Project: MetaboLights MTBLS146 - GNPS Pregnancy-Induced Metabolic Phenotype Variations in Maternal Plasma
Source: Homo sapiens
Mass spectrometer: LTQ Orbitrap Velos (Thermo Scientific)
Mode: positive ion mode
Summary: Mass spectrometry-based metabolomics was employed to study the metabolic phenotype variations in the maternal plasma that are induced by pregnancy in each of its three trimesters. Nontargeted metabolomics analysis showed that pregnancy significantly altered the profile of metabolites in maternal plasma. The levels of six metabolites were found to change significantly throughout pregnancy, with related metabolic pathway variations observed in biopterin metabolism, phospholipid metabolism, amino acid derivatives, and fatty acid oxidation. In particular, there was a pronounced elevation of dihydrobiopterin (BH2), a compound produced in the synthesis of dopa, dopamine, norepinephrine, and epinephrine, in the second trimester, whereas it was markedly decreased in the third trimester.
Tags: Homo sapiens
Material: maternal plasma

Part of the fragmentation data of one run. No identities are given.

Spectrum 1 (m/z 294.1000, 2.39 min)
132.071 (int. 187)
133.092 (int. 78)
160.109 (int. 999)
161.069 (int. 587)
247.138 (int. 77)
248.166 (int. 79)

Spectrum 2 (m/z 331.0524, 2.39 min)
198.086 (int. 42)
225.120 (int. 147)
227.150 (int. 26)
251.136 (int. 28)
253.101 (int. 43)
269.086 (int. 310)
271.137 (int. 42)
273.134 (int. 69)
287.110 (int. 999)
313.377 (int. 49)

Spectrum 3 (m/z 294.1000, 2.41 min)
132.116 (int. 184)
133.074 (int. 109)
160.073 (int. 999)
161.068 (int. 806)
247.142 (int. 56)
248.163 (int. 126)

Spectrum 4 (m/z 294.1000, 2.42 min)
132.079 (int. 187)
133.072 (int. 101)
160.041 (int. 999)
161.062 (int. 742)
247.104 (int. 68)
248.136 (int. 114)

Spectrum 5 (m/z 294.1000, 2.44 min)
132.116 (int. 205)
133.112 (int. 111)
160.099 (int. 999)
161.079 (int. 785)
247.158 (int. 55)
248.161 (int. 113)

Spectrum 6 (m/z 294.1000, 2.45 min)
132.094 (int. 175)
133.086 (int. 95)
160.060 (int. 999)
161.056 (int. 615)
247.137 (int. 76)
248.127 (int. 96)

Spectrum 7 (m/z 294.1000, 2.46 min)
132.099 (int. 187)
133.084 (int. 116)
160.085 (int. 999)
161.048 (int. 755)
247.173 (int. 49)
248.167 (int. 120)

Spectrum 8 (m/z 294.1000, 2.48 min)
132.089 (int. 185)
133.078 (int. 92)
160.053 (int. 999)
161.070 (int. 735)
247.124 (int. 61)
248.106 (int. 122)

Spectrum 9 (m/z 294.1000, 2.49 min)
132.065 (int. 170)
133.102 (int. 77)
160.053 (int. 999)
161.057 (int. 622)
247.131 (int. 65)
248.142 (int. 114)

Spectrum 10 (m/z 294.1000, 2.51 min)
132.087 (int. 187)
133.072 (int. 78)
160.070 (int. 999)
161.047 (int. 685)
247.096 (int. 69)
248.176 (int. 95)

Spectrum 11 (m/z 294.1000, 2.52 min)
132.058 (int. 193)
133.062 (int. 67)
160.031 (int. 999)
161.037 (int. 576)
247.104 (int. 68)
248.120 (int. 89)

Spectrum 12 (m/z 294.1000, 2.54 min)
132.054 (int. 173)
133.097 (int. 96)
160.078 (int. 999)
161.062 (int. 696)
247.122 (int. 58)
248.146 (int. 96)
